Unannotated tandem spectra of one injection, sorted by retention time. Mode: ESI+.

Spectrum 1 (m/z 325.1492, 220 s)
peakList = [(124.0733,1620),(126.0925,2454),(134.0945,2964),(140.0580,1389),(180.0556,1250),(184.0745,1204),(187.0694,2130),(222.1468,1389),(238.1198,1250),(254.0803,1389),(265.0977,1204),(279.1225,1250),(297.0867,1296),(325.1460,10000)]

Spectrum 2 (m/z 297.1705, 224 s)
peakList = [(83.0874,2644),(124.0743,3870),(125.0822,4714),(126.0891,10000),(127.0959,1935),(164.0670,1716),(166.0819,2588),(211.1240,3652),(225.1393,1716),(269.1277,1771),(270.1335,1962),(285.1555,4714),(286.1612,2262),(297.1684,8174)]

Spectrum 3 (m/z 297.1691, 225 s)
peakList = [(83.0860,3096),(124.0756,4263),(125.0824,3621),(126.0904,10000),(127.0961,1635),(136.0715,992),(211.1224,1299),(212.1406,1022),(223.1234,1445),(225.1395,1095),(269.1298,1154),(285.1584,5811),(286.1601,1139),(297.1716,7866)]

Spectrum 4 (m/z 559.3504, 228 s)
peakList = [(89.0590,613),(125.0953,289),(133.0827,385),(215.1268,10000),(216.1295,1201),(259.1552,1147),(303.1819,848),(347.2078,422),(523.3112,1906),(524.3160,476),(525.3262,391),(541.3241,1610),(542.3227,305),(559.3532,1562)]

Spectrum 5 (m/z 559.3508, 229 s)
peakList = [(89.0597,1434),(133.0890,506),(177.1133,765),(189.1140,476),(215.1260,10000),(216.1323,567),(259.1548,2164),(303.1800,977),(347.2067,567),(523.3123,1711),(524.3201,536),(541.3208,2556),(542.3256,621),(559.3508,1519)]

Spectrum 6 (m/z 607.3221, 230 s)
peakList = [(166.0832,244),(180.1019,4563),(181.1077,512),(215.1281,294),(216.1330,318),(221.1396,353),(301.1506,294),(303.1682,3486),(304.1707,553),(317.1529,250),(482.2396,315),(604.3836,291),(605.2907,303),(607.3292,10000)]

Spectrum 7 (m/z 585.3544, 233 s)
peakList = [(87.0451,1254),(89.0626,1738),(125.0951,1339),(133.0880,1937),(175.0945,1709),(178.1170,1482),(182.1225,1510),(215.1265,10000),(216.1310,1852),(241.1405,1709),(299.1788,2507),(347.2086,2450),(567.3301,2905),(583.3159,1624)]

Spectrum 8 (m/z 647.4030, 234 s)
peakList = [(89.0593,1356),(133.0849,779),(171.0996,482),(177.1143,1000),(197.1178,573),(215.1275,10000),(216.1304,1075),(259.1531,2035),(303.1790,1462),(347.2069,829),(611.3630,1849),(612.3613,653),(629.3738,2754),(647.4069,4260)]

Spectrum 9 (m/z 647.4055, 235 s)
peakList = [(89.0583,1262),(133.0843,489),(177.1098,544),(197.1191,544),(215.1276,10000),(216.1296,1510),(259.1534,1165),(265.1672,465),(303.1800,1051),(611.3649,797),(612.3658,471),(629.3728,1660),(630.3795,664),(647.4001,2174)]

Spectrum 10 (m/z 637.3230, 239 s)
peakList = [(164.0724,923),(168.0642,1030),(180.1024,10000),(181.1050,2896),(303.1690,4963),(304.1745,1226),(343.1693,1652),(344.1669,781),(347.1592,5640),(348.1687,710),(466.2402,1039),(468.2520,1768),(635.2518,568),(637.3184,2229)]

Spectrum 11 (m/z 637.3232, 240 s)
peakList = [(164.0704,1270),(168.0643,952),(180.1011,10000),(181.1031,944),(303.1719,4761),(304.1725,1107),(343.1647,2449),(344.1714,2180),(347.1596,4604),(348.1600,1969),(468.2484,1676),(635.3022,748),(635.3702,781),(637.3248,4077)]

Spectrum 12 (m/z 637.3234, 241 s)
peakList = [(164.0692,1656),(168.0641,1041),(180.1015,10000),(181.1057,1758),(303.1680,4819),(304.1747,1364),(343.1665,3828),(344.1734,2051),(345.1760,1313),(347.1608,8174),(468.2455,1707),(512.2276,1243),(635.3382,879),(637.3216,2495)]

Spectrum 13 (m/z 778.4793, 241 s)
peakList = [(125.0959,1033),(177.1134,792),(180.1015,1085),(215.1287,7109),(216.1321,930),(241.1420,1119),(251.1049,757),(259.1573,2289),(303.1704,1222),(338.0858,775),(347.2009,1445),(391.2233,878),(595.3357,775),(778.4848,10000)]

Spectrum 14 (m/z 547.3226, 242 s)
peakList = [(225.1354,714),(298.1636,473),(299.1755,6860),(300.1795,3408),(301.1879,692),(303.1540,408),(411.2298,401),(422.2493,648),(423.2517,939),(424.2603,656),(545.2734,401),(545.3105,1078),(545.3646,597),(547.3176,10000)]

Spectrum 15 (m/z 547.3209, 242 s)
peakList = [(133.0855,343),(199.1306,557),(211.1223,563),(226.1428,776),(298.1684,529),(299.1761,6680),(300.1806,2949),(301.1874,405),(302.1868,383),(423.2558,1824),(424.2532,625),(544.3555,399),(545.3178,608),(547.3170,10000)]

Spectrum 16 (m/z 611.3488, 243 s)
peakList = [(138.0926,209),(164.0671,237),(180.1012,10000),(181.1051,1361),(303.1695,1345),(304.1715,511),(305.1862,1953),(306.1884,277),(321.1583,215),(609.3458,670),(611.3442,1205)]

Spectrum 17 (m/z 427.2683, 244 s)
peakList = [(99.0802,755),(121.1008,840),(138.0780,583),(159.1110,823),(163.1104,669),(175.1336,583),(202.1069,720),(205.1581,652),(301.1838,961),(326.9470,703),(365.1558,1578),(425.1775,6431),(425.3001,823),(427.2664,10000)]

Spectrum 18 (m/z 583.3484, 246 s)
peakList = [(123.1162,620),(199.1324,10000),(215.1797,751),(233.1855,1335),(234.1936,811),(237.1817,703),(251.1997,7817),(252.2010,1168),(269.2109,5220),(288.2235,656),(305.2356,4661),(306.2386,1061),(455.1917,846),(465.2191,632)]

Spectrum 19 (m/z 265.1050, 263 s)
peakList = [(120.0855,873),(131.0701,767),(138.0630,741),(189.0720,793),(198.2232,1031),(215.2068,714),(219.0638,767),(220.1072,635),(223.0664,635),(255.1668,1085),(255.9076,609),(263.1785,609),(263.2347,1058),(265.1038,10000)]

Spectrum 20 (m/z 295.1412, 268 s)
peakList = [(111.0421,3546),(130.0674,4306),(134.0924,3926),(138.0721,3926),(149.9780,4052),(164.0727,4052),(168.1044,3798),(221.1974,4558),(222.1209,3798),(235.1258,10000),(237.1120,4812),(249.1381,5318),(277.2182,5822),(280.1144,8232)]

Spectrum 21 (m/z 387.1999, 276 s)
peakList = [(129.0900,637),(135.1212,712),(159.0883,899),(184.0746,562),(195.0949,618),(207.1037,656),(327.2280,656),(342.7400,693),(361.1559,599),(367.3174,955),(367.3530,599),(385.1693,1161),(385.2961,805),(387.1976,10000)]

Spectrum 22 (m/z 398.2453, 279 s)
peakList = [(142.0257,10000),(143.0303,670),(173.1318,500),(201.1262,455),(251.0871,312),(255.2128,875),(256.2137,607),(257.2224,446),(368.9981,331),(375.0389,518),(379.2940,1152),(379.3310,402),(396.1692,884),(398.2493,1544)]

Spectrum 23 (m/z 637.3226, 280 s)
peakList = [(133.0816,714),(180.1005,1813),(301.1486,934),(303.1721,897),(305.1853,1080),(345.1445,10000),(346.1487,3755),(347.1507,1227),(349.1674,1849),(413.1573,769),(421.0797,732),(446.4361,751),(635.3276,842),(635.3950,2106)]

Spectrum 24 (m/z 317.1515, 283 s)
peakList = [(120.0772,497),(126.0875,562),(136.1071,583),(180.1014,10000),(181.0999,778),(181.1217,572),(195.1331,486),(206.0476,907),(210.0448,475),(222.0402,540),(224.0605,2148),(240.0533,2159),(242.0727,1058),(303.1653,2074)]

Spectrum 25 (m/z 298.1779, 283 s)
peakList = [(120.0778,574),(124.0736,553),(126.0899,1051),(154.0777,650),(164.0760,975),(166.0861,10000),(167.0864,1387),(168.1011,2069),(178.0844,607),(180.1017,9575),(181.1034,1658),(256.0127,531),(279.2304,1127),(293.1820,759)]

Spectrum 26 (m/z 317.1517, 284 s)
peakList = [(124.0717,539),(152.0369,612),(180.1007,10000),(181.1036,2400),(204.0320,1322),(206.0489,841),(221.1347,498),(222.0460,931),(224.0647,841),(239.1660,449),(240.0544,1747),(242.0697,1110),(258.0612,694),(303.1700,1804)]

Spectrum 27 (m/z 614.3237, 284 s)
peakList = [(148.0720,1098),(180.1016,5576),(181.1060,1104),(202.0845,8467),(303.1683,3105),(305.1826,859),(313.1516,10000),(314.1539,1337),(315.1663,3296),(325.1525,5308),(326.1570,720),(327.1653,974),(347.1284,1133),(365.1401,809)]

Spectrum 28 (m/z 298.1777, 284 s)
peakList = [(83.0840,888),(108.0809,988),(121.0999,1021),(124.0747,674),(126.0903,2450),(154.0790,968),(166.0858,10000),(167.0895,1008),(168.1005,1622),(180.1026,8394),(181.1059,1061),(236.1327,1462),(279.2300,961),(293.1868,1021)]

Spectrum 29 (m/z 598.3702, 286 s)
peakList = [(124.0753,282),(180.1015,10000),(181.1049,1403),(303.1699,4346),(304.1731,1107),(305.1850,2147),(306.1880,435),(345.1802,353),(470.2640,663),(595.3483,1137),(596.3517,606)]

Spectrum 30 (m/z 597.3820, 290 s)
peakList = [(180.1014,10000),(181.1049,1203),(303.1687,484),(304.1719,248),(305.1856,3882),(306.1879,630)]

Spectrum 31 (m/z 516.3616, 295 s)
peakList = [(89.0595,396),(133.0857,359),(171.1376,10000),(172.1412,964),(177.1124,216),(497.3323,1951),(498.3364,438),(514.3586,2389)]

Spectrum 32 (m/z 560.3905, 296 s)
peakList = [(89.0593,488),(133.0855,593),(171.1376,10000),(172.1415,1149),(177.1112,329),(303.2168,241),(541.3577,2920),(542.3638,788),(558.3851,5903),(560.3872,303)]

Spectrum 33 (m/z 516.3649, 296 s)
peakList = [(89.0594,437),(133.0860,521),(171.1375,10000),(172.1411,1235),(177.1111,226),(497.3320,1940),(498.3363,496),(514.3591,2539)]

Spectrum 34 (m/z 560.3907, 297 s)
peakList = [(89.0588,403),(133.0853,682),(171.1375,10000),(172.1411,1093),(177.1121,297),(303.2162,208),(541.3581,2598),(542.3619,762),(558.3847,6235),(560.3913,340)]

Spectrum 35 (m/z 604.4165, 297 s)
peakList = [(89.0592,568),(133.0845,604),(171.1376,10000),(172.1410,1002),(177.1117,309),(585.3856,1440),(586.3861,428),(602.4115,5576),(604.4158,430)]

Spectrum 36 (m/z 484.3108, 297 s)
peakList = [(89.0449,277),(93.0711,270),(101.0598,467),(103.0372,460),(113.0969,277),(131.0690,335),(135.0840,328),(144.1142,328),(171.1364,10000),(172.1404,1123),(219.0964,314),(467.2873,715),(482.3046,277),(484.3064,2094)]

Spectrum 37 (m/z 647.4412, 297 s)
peakList = [(89.0595,662),(133.0857,842),(171.1372,10000),(172.1407,1021),(177.1102,310),(629.4126,1415),(630.4137,493),(647.4395,2014)]

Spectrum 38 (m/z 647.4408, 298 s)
peakList = [(89.0595,590),(133.0853,761),(171.1378,10000),(172.1412,1107),(177.1124,349),(629.4105,2236),(630.4152,745),(647.4414,3118)]

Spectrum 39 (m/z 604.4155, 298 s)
peakList = [(89.0593,596),(133.0849,510),(171.1377,10000),(172.1410,1136),(177.1110,231),(585.3854,1416),(586.3889,496),(602.4117,4609),(604.4139,254)]

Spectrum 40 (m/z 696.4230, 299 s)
peakList = [(171.1368,283),(172.1398,240),(551.3035,406),(693.4666,265),(696.4231,10000)]

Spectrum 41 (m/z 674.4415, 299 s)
peakList = [(89.0592,706),(133.0854,883),(171.1377,10000),(172.1404,1027),(177.1123,566),(303.2199,243),(674.4380,566)]

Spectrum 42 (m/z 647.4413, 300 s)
peakList = [(89.0595,623),(133.0856,729),(171.1375,10000),(172.1416,1060),(629.4116,1400),(630.4171,442),(647.4390,1885)]

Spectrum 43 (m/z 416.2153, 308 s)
peakList = [(119.0850,10000),(120.0884,1083),(121.0955,205),(135.0793,1543),(136.0828,213),(221.1524,203)]

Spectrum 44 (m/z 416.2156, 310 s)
peakList = [(119.0848,10000),(120.0875,1212),(133.0647,316),(135.0801,1427),(136.0804,210),(281.1415,203),(416.2112,333)]

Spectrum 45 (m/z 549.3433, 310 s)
peakList = [(124.0744,775),(136.1123,4556),(173.1312,1691),(180.1018,10000),(259.1797,7246),(260.1857,817),(299.1766,1760),(300.1820,831),(303.1700,5000),(305.1872,1049),(351.2103,887),(424.2599,1162),(425.2564,866),(549.3386,1353)]

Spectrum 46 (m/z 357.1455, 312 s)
peakList = [(95.0839,771),(149.1350,988),(151.1489,771),(159.1129,833),(168.1091,988),(179.1406,741),(187.1434,803),(226.0999,741),(314.1703,895),(314.2919,864),(332.2005,2006),(355.1273,864),(355.2634,1482),(357.1447,10000)]

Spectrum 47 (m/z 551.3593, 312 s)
peakList = [(124.0750,763),(136.1120,2024),(173.1313,545),(180.1024,10000),(181.1046,607),(231.1691,503),(259.1817,4006),(260.1799,1328),(303.1718,2061),(305.1857,2330),(306.1907,1105),(411.2338,498),(424.2562,540),(433.2159,664)]

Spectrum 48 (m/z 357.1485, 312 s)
peakList = [(91.0538,684),(93.0718,709),(147.1153,633),(149.1353,861),(161.1284,785),(171.0764,684),(250.1586,759),(254.1016,1063),(279.0104,886),(296.1655,658),(297.1318,836),(323.2401,658),(334.9762,734),(357.1452,10000)]

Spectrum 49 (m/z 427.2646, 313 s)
peakList = [(101.9275,343),(155.0051,595),(211.2045,748),(216.0577,532),(217.0649,424),(226.7853,379),(240.1353,388),(254.2475,1434),(285.2415,10000),(286.2471,3120),(365.2174,559),(408.2538,1704),(425.2558,658),(427.2663,2228)]

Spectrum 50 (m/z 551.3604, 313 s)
peakList = [(136.1116,3105),(173.1306,941),(180.1014,10000),(181.1046,1075),(231.1742,881),(259.1784,4727),(260.1832,983),(299.1774,781),(303.1709,2401),(304.1747,714),(305.1872,2637),(351.2101,915),(424.2641,747),(493.2446,731)]

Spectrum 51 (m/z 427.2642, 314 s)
peakList = [(85.1006,376),(199.1638,222),(216.0644,622),(217.1166,215),(254.2467,936),(285.2415,10000),(286.2444,1705),(365.2095,684),(387.1492,370),(397.2156,246),(408.2542,1497),(425.2001,363),(425.2440,228),(427.2621,1250)]

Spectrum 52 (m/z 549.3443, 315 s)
peakList = [(124.0754,981),(136.1108,2495),(180.1024,10000),(181.1061,1555),(259.1802,7769),(260.1793,560),(299.1746,1032),(303.1701,6152),(304.1730,1954),(305.1834,1523),(411.2396,518),(424.2630,724),(426.2748,711),(549.3433,1060)]

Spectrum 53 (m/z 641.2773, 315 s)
peakList = [(129.0784,529),(183.1140,761),(199.1494,1565),(277.2160,1257),(330.2046,602),(459.2334,687),(461.2180,1121),(519.2569,1163),(521.2431,1501),(579.2777,1226),(581.2683,2568),(582.2706,994),(639.2952,4736),(641.2798,10000)]

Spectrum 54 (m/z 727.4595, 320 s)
peakList = [(323.2535,446),(335.2212,536),(339.2541,268),(357.2802,459),(359.2909,302),(410.3246,268),(415.2819,10000),(416.2832,2671),(417.2904,405),(433.2927,2020),(434.2915,603),(724.3177,298),(725.3397,700),(727.4601,312)]

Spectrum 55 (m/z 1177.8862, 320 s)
peakList = [(339.2682,590),(357.2788,10000),(358.2825,2439),(359.2854,433),(375.2893,1385),(376.2925,379),(785.5933,4207),(786.5958,2155),(787.6000,520)]

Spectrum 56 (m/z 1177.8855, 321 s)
peakList = [(243.2087,220),(339.2686,667),(357.2789,10000),(358.2824,2598),(359.2849,324),(375.2886,1401),(376.2919,369),(785.5932,4346),(786.5966,2245),(787.6012,546)]

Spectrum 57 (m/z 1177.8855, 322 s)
peakList = [(195.1377,224),(339.2676,570),(357.2789,10000),(358.2825,2603),(359.2851,324),(375.2886,1323),(376.2902,367),(785.5933,4666),(786.5965,2040),(787.6004,616)]

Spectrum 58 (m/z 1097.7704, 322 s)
peakList = [(195.1367,261),(261.1800,216),(321.2579,203),(339.2683,691),(357.2787,10000),(358.2808,2465),(359.2850,287),(375.2894,1127),(376.2903,225),(785.5941,4319),(786.5969,2058),(787.5945,537)]

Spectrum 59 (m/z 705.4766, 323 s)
peakList = [(161.1337,383),(195.1382,296),(215.1796,512),(243.2113,312),(247.1674,431),(321.2604,325),(339.2669,659),(355.2614,1026),(356.2688,295),(357.2784,10000),(358.2825,3105),(373.2717,934),(374.2751,300),(375.2903,692)]

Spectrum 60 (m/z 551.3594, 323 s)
peakList = [(120.0791,412),(136.1112,2654),(180.1015,10000),(181.1064,1561),(259.1791,8359),(260.1854,1046),(301.1938,469),(305.1856,4417),(306.1884,588),(351.2177,423),(426.2757,2201),(548.3176,917),(549.3104,665),(551.3606,1799)]

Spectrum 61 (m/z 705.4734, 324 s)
peakList = [(149.1322,461),(161.1315,362),(215.1802,356),(235.1671,407),(337.2503,431),(339.2647,757),(355.2624,1930),(356.2693,358),(357.2790,10000),(358.2816,2290),(359.2855,450),(373.2743,1635),(374.2763,370),(375.2885,667)]

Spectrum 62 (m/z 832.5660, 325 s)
peakList = [(175.1445,454),(268.2581,472),(269.2141,599),(286.8406,472),(299.2559,5010),(300.2572,645),(357.2813,535),(370.1290,581),(375.2899,699),(379.2172,645),(383.3328,608),(422.2659,980),(440.2763,10000),(441.2797,3157)]

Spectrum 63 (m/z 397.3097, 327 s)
peakList = [(95.0825,1086),(110.0712,769),(129.0864,792),(134.1080,883),(135.1201,973),(161.1309,2354),(170.1760,1222),(171.1189,814),(260.1928,995),(301.2106,1154),(379.2429,814),(379.2975,1154),(395.2809,2195),(397.3056,10000)]

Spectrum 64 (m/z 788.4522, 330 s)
peakList = [(199.1328,886),(299.2564,1788),(367.2322,869),(369.2473,1005),(401.2108,1567),(419.2202,7446),(420.2150,1823),(421.2238,971),(440.2846,1158),(462.2590,10000),(463.2626,2827),(473.3315,1261),(743.2941,1039),(785.3613,903)]

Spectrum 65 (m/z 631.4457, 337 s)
peakList = [(89.0594,458),(133.0855,585),(177.1127,222),(199.1688,10000),(200.1723,1293),(613.4153,1247),(614.4189,363),(631.4437,1653)]

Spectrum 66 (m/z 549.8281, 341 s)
peakList = [(89.0591,3779),(133.0843,2296),(177.1127,2759),(283.1752,973),(473.3485,1196),(498.8640,1643),(499.3602,1531),(501.3256,1148),(507.3687,1420),(509.8391,1244),(512.3235,1802),(512.8240,2217),(513.3300,1372),(547.3469,10000)]

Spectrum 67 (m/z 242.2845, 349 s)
peakList = [(95.0828,415),(165.1669,1113),(179.0550,568),(181.1590,524),(183.1768,1223),(227.1954,524),(242.2857,10000)]

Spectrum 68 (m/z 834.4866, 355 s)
peakList = [(719.4865,466),(732.5427,220),(733.5381,330),(737.5032,10000),(738.5054,4045),(739.5046,1448),(779.3721,209),(817.4615,244),(830.4860,276)]

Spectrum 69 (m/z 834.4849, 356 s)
peakList = [(719.4976,246),(733.5464,471),(734.5588,322),(737.5038,10000),(738.5062,3645),(739.5050,943),(759.5444,229),(817.4533,246)]

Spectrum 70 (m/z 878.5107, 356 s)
peakList = [(133.0849,265),(763.5164,251),(777.5720,459),(778.5782,311),(781.5287,10000),(782.5341,3701),(783.5364,937),(784.5438,280),(803.5668,324),(861.4834,214)]

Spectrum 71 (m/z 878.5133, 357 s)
peakList = [(777.5720,469),(778.5764,212),(781.5302,10000),(782.5328,3699),(783.5372,814),(803.5750,355),(862.4893,234)]

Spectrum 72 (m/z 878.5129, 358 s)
peakList = [(89.0596,211),(133.0854,372),(763.5162,270),(777.5707,311),(778.5760,235),(781.5288,10000),(782.5310,4026),(783.5387,925),(803.5809,284)]

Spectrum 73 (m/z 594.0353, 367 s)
peakList = [(89.0594,361),(133.0845,405),(177.1114,291),(180.1014,2683),(181.1041,304),(273.1594,585),(301.1542,10000),(302.1563,1886),(303.1690,1495),(304.1729,304),(305.1849,395),(466.2341,395),(591.3174,796),(592.3203,347)]

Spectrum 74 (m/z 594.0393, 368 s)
peakList = [(89.0593,741),(133.0852,859),(177.1124,651),(180.1015,2842),(181.1049,497),(273.1593,559),(301.1540,10000),(302.1577,2354),(303.1695,1851),(304.1730,601),(305.1865,431),(466.2323,550),(591.3168,1153),(592.3208,406)]

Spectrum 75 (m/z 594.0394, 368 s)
peakList = [(89.0591,967),(133.0853,1015),(177.1113,969),(180.1012,1989),(273.1584,395),(301.1539,10000),(302.1580,2212),(303.1689,2876),(304.1707,589),(466.2332,713),(591.3168,1361),(592.0428,351),(592.3226,670),(594.0323,700)]

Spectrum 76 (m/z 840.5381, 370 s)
peakList = [(89.0600,180),(133.0847,178),(227.2005,448),(228.2042,224),(639.3570,183),(836.5856,373),(837.5026,592),(837.5874,206),(838.0012,440),(838.5059,276),(839.0039,138),(840.5380,10000)]

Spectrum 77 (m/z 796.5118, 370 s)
peakList = [(89.0594,228),(133.0855,339),(177.1116,211),(227.1988,329),(228.2028,292),(595.3312,202),(792.5549,363),(793.4781,1048),(793.5635,150),(793.9783,740),(794.4819,333),(794.9789,193),(796.5123,10000)]

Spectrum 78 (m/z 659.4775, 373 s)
peakList = [(89.0595,606),(133.0856,663),(177.1115,270),(227.2005,10000),(228.2037,1445),(641.4487,1016),(642.4503,353),(659.4774,1719)]

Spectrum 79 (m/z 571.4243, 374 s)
peakList = [(89.0593,372),(133.0856,512),(177.1117,313),(227.2003,10000),(228.2035,1530),(553.3952,2144),(554.3987,702),(571.4248,1287)]

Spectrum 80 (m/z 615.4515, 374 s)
peakList = [(89.0592,518),(133.0853,483),(177.1111,206),(227.2004,10000),(228.2039,1449),(597.4210,1454),(598.4245,446),(615.4509,1560)]

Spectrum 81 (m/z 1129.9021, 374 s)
peakList = [(149.1319,381),(163.1471,320),(195.1372,411),(209.1534,309),(249.1854,300),(263.2002,329),(323.2743,467),(341.2840,1126),(359.2944,10000),(360.2982,2380),(735.5922,710),(753.6025,3413),(754.6061,1515),(755.6083,422)]

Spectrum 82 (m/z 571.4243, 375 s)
peakList = [(89.0589,309),(133.0854,434),(177.1114,243),(227.2002,10000),(228.2036,1619),(553.3948,1971),(554.3970,634),(571.4243,1245)]

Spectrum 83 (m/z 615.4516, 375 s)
peakList = [(89.0594,404),(133.0852,539),(227.2004,10000),(228.2037,1545),(597.4214,1290),(598.4230,460),(615.4515,1508)]

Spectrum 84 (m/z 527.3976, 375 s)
peakList = [(89.0595,277),(133.0854,406),(227.2003,10000),(228.2031,1399),(509.3694,1624),(510.3719,506),(527.3982,572)]

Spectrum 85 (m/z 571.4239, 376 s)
peakList = [(89.0594,356),(133.0850,429),(227.2002,10000),(228.2034,1614),(553.3950,1583),(554.3987,496),(571.4246,1005)]

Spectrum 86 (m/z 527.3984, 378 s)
peakList = [(89.0596,288),(133.0855,407),(177.1117,211),(227.2005,10000),(228.2040,1519),(509.3689,1805),(510.3718,512),(527.3976,619)]

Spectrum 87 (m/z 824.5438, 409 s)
peakList = [(255.2321,446),(256.2359,297),(595.3310,226),(820.5894,286),(821.5938,159),(824.5435,10000)]

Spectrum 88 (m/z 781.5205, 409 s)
peakList = [(779.5134,10000),(781.5212,1016)]

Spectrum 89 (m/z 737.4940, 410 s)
peakList = [(735.4875,10000),(737.4944,1063)]

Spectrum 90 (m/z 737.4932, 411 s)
peakList = [(735.4873,10000),(737.4941,1039)]

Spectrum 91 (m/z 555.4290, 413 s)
peakList = [(89.0592,228),(133.0854,336),(255.2317,10000),(256.2350,1857),(257.2371,250),(537.4003,1500),(538.4027,509),(555.4292,558)]

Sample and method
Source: Homo sapiens
Acquired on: maXis
Study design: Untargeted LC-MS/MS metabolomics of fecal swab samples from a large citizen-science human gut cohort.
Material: feces
Extract: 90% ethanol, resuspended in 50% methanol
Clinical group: unhealthy (not otherwise specified)
Study: AmericanGut3K dataset
